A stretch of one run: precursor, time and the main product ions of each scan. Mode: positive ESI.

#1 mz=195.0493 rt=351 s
77.036	28
93.033	6
95.047	100
121.026	46
149.059	21
167.068	20

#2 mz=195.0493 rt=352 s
77.036	28
93.033	5
95.047	100
121.026	44
149.056	21
167.071	20

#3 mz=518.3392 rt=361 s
104.104	17
184.073	100

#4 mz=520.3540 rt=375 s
104.104	22
184.073	100

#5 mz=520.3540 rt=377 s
104.104	25
184.073	100

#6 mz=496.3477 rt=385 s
104.104	37
184.073	100
478.332	5

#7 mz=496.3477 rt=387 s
104.104	41
184.073	100
478.328	6

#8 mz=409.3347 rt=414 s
95.085	30
107.085	19
109.099	15
119.085	12
121.098	15
175.148	15
177.163	32
189.165	22
203.179	73
205.158	100

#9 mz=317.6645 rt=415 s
185.098	17
205.123	32
214.131	31
226.133	17
233.153	69
242.158	72
247.163	20
256.166	100
258.161	21
271.246	20

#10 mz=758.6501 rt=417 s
184.073	100

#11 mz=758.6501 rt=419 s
184.073	100

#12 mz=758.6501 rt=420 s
184.073	100

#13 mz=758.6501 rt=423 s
184.073	100

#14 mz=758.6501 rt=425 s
184.073	100

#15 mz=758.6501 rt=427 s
184.073	100

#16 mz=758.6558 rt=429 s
184.073	100

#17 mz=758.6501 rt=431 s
184.073	100

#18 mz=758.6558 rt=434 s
184.073	100

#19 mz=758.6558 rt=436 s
184.073	100

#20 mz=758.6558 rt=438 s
184.073	100

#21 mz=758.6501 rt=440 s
184.073	100

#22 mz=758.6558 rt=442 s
184.073	100

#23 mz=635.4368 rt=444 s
163.039	42
181.051	20
189.165	12
201.160	11
203.179	27
409.347	20
411.328	13
435.326	23
437.343	100
438.345	21

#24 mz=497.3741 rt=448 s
109.099	14
189.162	37
201.163	13
203.179	19
235.169	26
409.347	26
437.343	74
438.345	19
455.355	100
456.359	33

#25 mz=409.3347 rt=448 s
95.083	63
107.085	27
119.085	29
121.098	33
175.148	26
177.163	29
189.162	100
201.166	29
203.179	76
391.336	41

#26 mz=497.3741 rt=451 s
189.162	26
201.160	7
203.179	13
235.169	18
397.312	8
409.347	22
437.343	50
438.345	12
455.355	100
456.355	34

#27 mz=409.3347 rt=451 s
95.083	39
107.085	26
109.102	21
121.098	27
161.132	18
163.146	23
177.165	39
189.165	43
203.179	100
205.158	82

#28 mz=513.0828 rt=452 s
313.071	13
397.092	13
415.105	20
433.113	100
434.118	15

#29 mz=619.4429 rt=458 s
147.042	44
165.054	32
177.163	7
189.165	8
201.166	9
203.179	25
409.343	19
411.324	10
437.343	100
438.345	20

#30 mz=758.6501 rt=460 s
184.073	100

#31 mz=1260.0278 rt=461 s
604.004	6
641.384	100
642.384	21
643.386	11
705.474	9
841.680	10
844.995	7
985.001	7
1235.699	8
1236.145	6

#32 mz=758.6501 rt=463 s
184.073	100

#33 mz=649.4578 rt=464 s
177.057	100
177.165	14
178.057	13
189.165	12
195.067	68
201.166	15
203.182	17
409.347	22
437.347	84
438.349	18

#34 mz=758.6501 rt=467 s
184.073	100

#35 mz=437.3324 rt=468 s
95.087	25
109.102	31
121.100	22
163.146	43
177.163	39
189.162	100
201.163	70
203.179	63
215.183	28
235.166	29

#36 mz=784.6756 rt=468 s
184.073	100

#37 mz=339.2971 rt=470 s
81.069	93
83.082	88
93.069	57
95.083	100
97.099	83
109.102	54
121.103	88
135.115	85
149.131	74
303.308	63

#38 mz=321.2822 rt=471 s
69.067	40
81.067	73
83.082	66
95.083	100
97.099	58
109.099	52
111.115	30
121.100	36
135.115	29
303.305	84

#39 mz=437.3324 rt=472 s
95.083	35
109.099	33
121.100	29
147.119	28
175.148	27
177.163	33
189.168	72
201.166	100
203.176	87
395.284	28

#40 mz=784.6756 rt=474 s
184.073	100

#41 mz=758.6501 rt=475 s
184.073	100

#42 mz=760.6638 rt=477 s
184.073	100

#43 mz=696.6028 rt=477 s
245.224	5
262.254	100
263.259	13
272.261	5
516.483	46
517.478	12
518.503	23
519.496	6
534.502	7
680.553	6

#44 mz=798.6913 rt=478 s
184.073	100

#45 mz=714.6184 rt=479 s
262.264	67
516.478	70
517.474	33
534.483	72
536.510	56
573.480	38
575.505	37
696.541	100
697.546	38
698.556	42

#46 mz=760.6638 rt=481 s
184.073	100

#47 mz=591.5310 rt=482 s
261.218	47
262.224	9
309.044	13
313.273	100
314.274	11
317.248	8
335.263	57
336.260	8
573.480	16
574.490	7

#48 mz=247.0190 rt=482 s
77.036	47
79.053	38
91.055	100
93.069	99
105.068	70
116.061	15
119.085	16
121.098	47
131.088	27
149.096	29

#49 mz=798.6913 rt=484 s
184.073	100

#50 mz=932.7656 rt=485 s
163.062	4
263.232	6
313.273	100
337.274	47
575.505	58
593.516	25

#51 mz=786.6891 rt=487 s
184.073	100

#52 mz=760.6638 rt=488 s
184.073	100

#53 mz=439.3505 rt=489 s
95.085	86
119.085	37
123.115	38
135.120	37
189.159	44
191.180	100
203.176	76
204.184	44
217.190	35
235.166	44

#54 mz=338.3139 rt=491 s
81.067	65
83.084	100
93.069	46
95.085	92
97.101	85
109.099	54
111.115	52
135.117	57
303.305	71
321.321	78

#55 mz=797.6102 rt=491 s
519.291	100

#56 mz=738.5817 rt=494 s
597.490	47
598.491	14
599.507	100
600.510	14

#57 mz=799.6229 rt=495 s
184.073	100

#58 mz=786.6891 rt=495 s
184.073	100

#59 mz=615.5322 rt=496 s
153.019	44
177.054	100
261.221	42
262.257	84
311.249	33
325.286	33
335.263	60
337.281	60
339.294	83
599.507	83

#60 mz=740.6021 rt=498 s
599.507	100
600.510	32

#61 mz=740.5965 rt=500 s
599.507	100
600.510	31

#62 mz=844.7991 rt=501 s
664.629	21
665.631	6
682.641	100
683.641	32

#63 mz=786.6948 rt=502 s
184.073	100

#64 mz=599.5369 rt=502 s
67.051	49
81.067	94
95.085	81
109.104	85
121.103	45
147.114	45
149.131	52
161.129	42
262.251	58
263.232	100

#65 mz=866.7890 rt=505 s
188.052	72
426.982	93
453.353	62
666.027	67
744.988	100
746.022	77
795.485	62
824.941	65
827.947	72
848.782	62

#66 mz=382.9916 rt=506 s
302.041	34
303.052	100
304.053	12

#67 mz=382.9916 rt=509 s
302.041	33
303.048	100
304.053	11

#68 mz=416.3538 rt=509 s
150.067	14
151.074	100
152.079	11
191.106	20

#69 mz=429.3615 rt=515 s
163.109	6
164.080	6
165.088	100
166.091	5
205.120	6

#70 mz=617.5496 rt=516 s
95.091	37
153.012	39
261.218	81
335.263	94
337.274	42
339.298	74
599.502	100
600.505	44
601.513	61
615.493	42

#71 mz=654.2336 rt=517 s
594.169	100
595.172	22
596.165	31

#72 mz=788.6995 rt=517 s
184.070	100

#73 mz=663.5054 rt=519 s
495.265	43
496.267	8
551.326	80
552.330	19
607.388	100
608.392	30

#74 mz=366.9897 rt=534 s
285.038	5
286.047	91
287.055	100
288.058	11

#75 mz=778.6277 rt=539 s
184.073	100

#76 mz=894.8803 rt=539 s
597.490	64
598.491	19
599.502	100
600.505	11
877.733	10
878.727	5
879.734	9

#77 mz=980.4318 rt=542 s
221.082	24
281.048	51
295.101	10
355.069	58
356.072	7
429.090	100
430.086	24
431.088	7
503.109	66
504.110	14

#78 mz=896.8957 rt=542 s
597.485	10
598.491	12
599.507	100
600.505	31
601.518	15
879.746	10
880.742	4

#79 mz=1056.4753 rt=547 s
221.082	22
281.048	25
355.069	73
356.072	27
357.061	13
429.086	23
430.095	11
503.109	12
504.119	12
1054.756	100

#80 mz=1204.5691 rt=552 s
221.082	34
281.048	28
355.069	86
356.072	24
429.086	100
430.086	37
431.084	16
503.109	44
504.106	19
1202.339	16

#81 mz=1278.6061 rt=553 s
221.082	34
281.048	24
295.101	14
355.069	100
356.068	24
429.086	74
430.086	24
503.109	40
504.110	17
1276.349	34

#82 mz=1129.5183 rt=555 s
221.085	25
281.048	20
295.101	14
355.069	99
356.072	15
369.127	6
429.086	100
430.082	21
431.088	7
503.105	20

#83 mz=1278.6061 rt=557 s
221.082	30
281.048	26
295.101	11
355.069	100
356.064	25
429.086	67
430.095	22
503.109	36
504.101	16
1276.349	34

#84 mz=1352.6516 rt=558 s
221.082	31
281.055	22
295.101	13
355.069	100
356.072	17
429.090	66
430.086	20
503.109	20
504.119	14
1350.372	43

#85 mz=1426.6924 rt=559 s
221.085	36
281.055	25
295.112	22
355.069	100
356.064	25
369.119	19
429.086	76
430.091	33
503.109	35
1424.396	100

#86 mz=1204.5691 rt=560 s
221.082	38
281.048	45
295.108	20
355.069	83
356.072	27
429.086	100
430.091	39
503.100	34
504.110	24
505.103	17

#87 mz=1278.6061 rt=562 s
221.082	27
281.048	26
295.105	18
355.069	100
356.064	24
429.086	74
430.086	29
503.100	36
504.119	19
1276.363	33

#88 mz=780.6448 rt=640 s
184.073	100

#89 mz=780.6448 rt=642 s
184.073	100

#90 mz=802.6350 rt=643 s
86.093	6
146.980	13
619.469	70
620.473	19
743.464	100
744.474	29
745.474	4

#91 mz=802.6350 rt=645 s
86.093	5
146.980	9
619.469	59
620.473	14
743.464	100
744.469	29

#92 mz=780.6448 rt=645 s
184.073	100

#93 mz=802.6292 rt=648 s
146.980	7
619.469	61
620.473	15
743.464	100
744.469	30

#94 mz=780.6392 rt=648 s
184.073	100

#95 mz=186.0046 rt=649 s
93.055	50
106.063	100
106.903	7
150.035	5
168.048	12

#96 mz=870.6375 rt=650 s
743.470	6
744.474	4
802.535	100
803.544	29
804.542	10

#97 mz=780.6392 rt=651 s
184.073	100

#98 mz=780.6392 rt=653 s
184.073	100

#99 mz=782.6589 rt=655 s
184.073	100

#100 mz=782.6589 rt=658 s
184.073	100

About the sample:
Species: Dillenia philippinensis
MS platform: Xevo G2-S QTof
Preparation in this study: Fresh plant parts boiled in water (1:20 g/mL, 100 °C, 30 min), lyophilized, resuspended in 50:50 acetonitrile:water at 3 mg/mL; UPLC CSH Fluorophenyl column, positive ESI, Xevo G2-XS QTof, DDA.
Material: fruit peel water extract
Extract: hot water (100 °C, 30 min)
Latitude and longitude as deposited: 32.88 N, 117.23 W
Data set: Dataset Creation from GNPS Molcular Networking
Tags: Natural Dyes, Colorants
